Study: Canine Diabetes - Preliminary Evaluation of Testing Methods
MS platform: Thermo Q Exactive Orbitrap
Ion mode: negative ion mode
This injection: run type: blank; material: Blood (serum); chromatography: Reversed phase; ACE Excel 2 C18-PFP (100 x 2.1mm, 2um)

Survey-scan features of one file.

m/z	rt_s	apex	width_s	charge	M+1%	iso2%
311.202	891	3.4e4	2	-	-	-
90.009	891	3.4e4	1	-	-	-
299.259	892	5.3e4	3	-	-	-
846.562	894	3.4e4	1	-	-	-
827.564	894	2.9e5	91	-	-	-
116.962	894	1.5e5	9	-	-	-
90.009	894	4.4e4	3	-	-	-
175.063	894	3.3e4	1	-	-	-
83.930	894	3.8e4	1	-	-	-
794.538	894	3.2e4	3	-	-	-
130.878	895	3.7e4	4	-	-	-
117.062	895	3.4e4	2	-	-	-
874.491	896	1.2e5	107	-	-	-
90.009	896	6.3e4	1	-	-	-
95.025	896	3.9e4	5	-	-	-
161.047	896	3.1e4	2	-	-	-
172.063	896	3.2e4	4	-	-	-
297.243	897	7.2e4	3	-	-	-
898.491	897	7.0e4	73	-	-	-
249.149	897	6.3e4	3	-	-	-
141.067	897	3.1e4	7	-	-	-
117.060	897	1.1e5	3	-	-	-
82.954	897	6.1e4	14	-	-	-
116.795	898	8.9e4	2	-	-	-
117.063	898	6.0e4	2	-	-	-
121.052	898	9.2e4	8	-	-	-
123.056	898	6.5e4	4	-	-	-
134.072	898	4.1e4	6	-	-	-
205.937	898	3.7e4	1	-	-	-
175.062	898	3.4e4	4	-	-	-
90.009	898	6.1e4	1	-	-	-
876.501	898	5.3e4	46	-	-	-
920.564	898	7.4e4	84	-	-	-
900.505	898	6.0e4	91	-	-	-
116.798	898	5.7e4	4	-	-	-
159.067	898	4.4e4	4	-	-	-
186.078	898	4.2e4	2	-	-	-
150.067	898	4.1e4	4	-	-	-
147.067	898	3.6e4	4	-	-	-
136.051	899	1.3e5	12	-	-	-
149.047	899	6.3e4	2	-	-	-
125.036	899	3.8e4	5	-	-	-
164.047	899	3.7e4	2	-	-	-
82.029	899	3.3e4	5	-	-	-
197.808	899	6.5e4	21	-	-	-
153.868	900	1.8e5	168	-	-	-
82.954	900	5.5e4	2	-	-	-
88.004	900	3.5e4	5	-	-	-
83.930	900	3.9e4	11	-	-	-
195.811	900	5.6e4	11	-	-	-
116.895	900	1.4e5	11	-	-	-
164.839	901	3.9e4	18	-	-	-
894.548	901	3.9e4	6	-	-	-
116.962	902	1.5e5	11	-	-	-
742.538	902	4.5e4	10	-	-	-
138.067	902	4.8e4	12	-	-	-
104.025	903	5.7e4	2	-	-	-
117.061	903	9.1e4	2	-	-	-
116.795	903	6.3e4	4	-	-	-
90.009	903	5.7e4	1	-	-	-
108.020	903	5.4e4	10	-	-	-
95.025	903	4.3e4	4	-	-	-
116.798	903	6.9e4	4	-	-	-
299.259	904	3.4e4	3	-	-	-
82.954	904	5.1e4	5	-	-	-
116.964	905	1.3e5	2	-	-	-
297.243	905	7.1e4	2	1	24	-
271.228	905	1.6e5	3	1	17	-
899.494	905	4.8e4	45	-	-	-
112.999	905	1.1e5	4	-	-	-
117.059	906	5.3e4	2	-	-	-
324.834	906	3.1e4	3	-	-	-
806.582	907	4.4e4	10	-	-	-
83.930	907	3.3e4	5	-	-	-
269.212	908	7.6e4	2	-	-	-
90.009	908	4.6e4	2	-	-	-
186.078	908	4.1e4	2	-	-	-
904.529	909	3.1e4	2	-	-	-
186.078	909	4.5e4	1	-	-	-
840.606	909	3.3e4	3	1	24	-
82.029	909	3.1e4	3	-	-	-
108.020	911	7.9e4	3	-	-	-
90.009	911	5.6e4	2	-	-	-
175.062	911	5.0e4	1	-	-	-
80.025	911	4.3e4	1	-	-	-
95.025	911	4.3e4	1	-	-	-
140.047	911	3.7e4	2	-	-	-
160.063	911	3.2e4	2	-	-	-
116.795	911	6.9e4	2	-	-	-
117.060	912	8.5e4	2	-	-	-
264.161	912	3.1e4	3	-	-	-
82.041	912	3.9e4	2	-	-	-
882.618	912	4.1e4	3	-	-	-
161.914	912	3.4e4	25	-	-	-
134.072	912	4.0e4	5	-	-	-
113.035	913	3.3e4	2	-	-	-
205.937	913	3.5e4	2	-	-	-
112.999	913	1.0e5	6	-	-	-
299.919	913	3.4e4	3	-	-	-
742.538	913	3.7e4	5	-	-	-
215.857	913	3.6e4	12	-	-	-
925.510	914	9.2e4	73	-	-	-
198.078	914	3.1e4	2	-	-	-
116.962	914	1.6e5	13	-	-	-
116.897	914	1.5e5	2	-	-	-
90.009	915	7.1e4	1	-	-	-
104.025	915	6.7e4	1	-	-	-
149.047	915	6.4e4	1	-	-	-
147.067	915	4.9e4	1	-	-	-
82.029	915	4.2e4	1	-	-	-
135.031	915	3.5e4	4	-	-	-
116.795	916	9.2e4	2	-	-	-
316.779	916	4.9e4	18	-	-	-
329.234	916	3.3e4	4	-	-	-
117.060	916	1.3e5	2	-	-	-
901.509	916	3.2e4	4	-	-	-
924.507	916	1.4e5	79	-	-	-
840.606	916	3.6e4	4	-	-	-
116.798	916	7.3e4	1	-	-	-
921.567	917	4.5e4	15	-	-	-
150.067	917	4.3e4	3	-	-	-
109.041	917	3.0e5	6	-	-	-
124.052	917	1.1e5	5	-	-	-
171.067	917	7.7e4	5	-	-	-
142.041	917	6.0e4	4	-	-	-
134.072	917	5.3e4	2	-	-	-
123.056	917	5.3e4	8	-	-	-
172.063	917	4.5e4	4	-	-	-
119.025	917	4.0e4	8	-	-	-
125.036	917	3.6e4	2	-	-	-
175.062	917	3.4e4	2	-	-	-
111.020	917	3.3e4	1	-	-	-
148.052	917	9.1e4	2	-	-	-
161.047	917	3.1e4	2	-	-	-
122.036	918	1.3e5	3	-	-	-
159.068	918	5.0e4	2	-	-	-
186.079	918	4.7e4	2	-	-	-
138.067	918	4.7e4	2	-	-	-
158.047	918	3.7e4	3	-	-	-
198.078	918	3.6e4	2	-	-	-
107.044	918	1.8e5	5	-	-	-
95.025	918	4.3e4	1	-	-	-
113.035	918	3.7e4	2	-	-	-
97.041	918	3.5e4	1	-	-	-
144.057	918	3.5e4	4	-	-	-
117.061	919	8.9e4	4	-	-	-
82.954	919	7.0e4	23	-	-	-
164.046	919	3.8e4	1	-	-	-
904.530	919	3.3e4	1	-	-	-
173.046	919	3.2e4	1	-	-	-
90.009	920	3.4e4	1	-	-	-
95.025	920	3.6e4	6	-	-	-
191.057	920	3.2e4	2	-	-	-
116.795	921	1.1e5	3	-	-	-
178.842	922	3.7e4	10	-	-	-
117.060	922	1.3e5	4	1	9	-
104.025	922	7.2e4	1	-	-	-
90.009	922	5.9e4	1	-	-	-
82.029	922	3.4e4	5	-	-	-
116.799	922	8.0e4	1	-	-	-
116.895	922	1.6e5	56	-	-	-
258.845	923	3.6e4	14	-	-	-
198.079	923	3.1e4	2	-	-	-
119.924	923	3.2e4	5	-	-	-
164.839	924	3.2e4	5	-	-	-
158.047	925	6.0e4	1	-	-	-
172.063	925	4.1e4	1	-	-	-
150.067	925	3.5e4	1	-	-	-
116.963	925	1.6e5	16	-	-	-
94.980	925	3.5e4	3	-	-	-
220.147	926	7.3e4	3	-	-	-
83.930	926	3.3e4	9	-	-	-
90.009	927	5.3e4	1	-	-	-
117.061	927	9.8e4	1	-	-	-
116.795	927	7.8e4	2	-	-	-
792.533	927	3.3e4	4	-	-	-
116.798	928	8.8e4	1	-	-	-
132.057	928	1.2e5	1	-	-	-
186.078	928	5.5e4	1	-	-	-
198.078	928	3.5e4	1	-	-	-
194.974	928	3.5e4	3	-	-	-
159.067	928	7.4e4	3	-	-	-
147.067	928	6.0e4	1	-	-	-
175.062	928	5.6e4	1	-	-	-
177.078	928	4.1e4	2	-	-	-
160.063	928	3.9e4	2	-	-	-
184.063	928	3.8e4	4	-	-	-
173.047	928	3.5e4	1	-	-	-
117.061	929	7.5e4	2	-	-	-
89.024	931	6.0e4	16	-	-	-
109.004	932	3.2e4	3	-	-	-
90.009	933	7.2e4	1	-	-	-
104.025	933	6.4e4	2	-	-	-
95.025	933	5.6e4	1	-	-	-
172.063	933	4.6e4	2	-	-	-
82.029	933	4.6e4	1	-	-	-
134.072	933	4.1e4	1	-	-	-
164.047	933	3.7e4	1	-	-	-
125.036	933	3.7e4	2	-	-	-
191.057	933	3.5e4	3	-	-	-
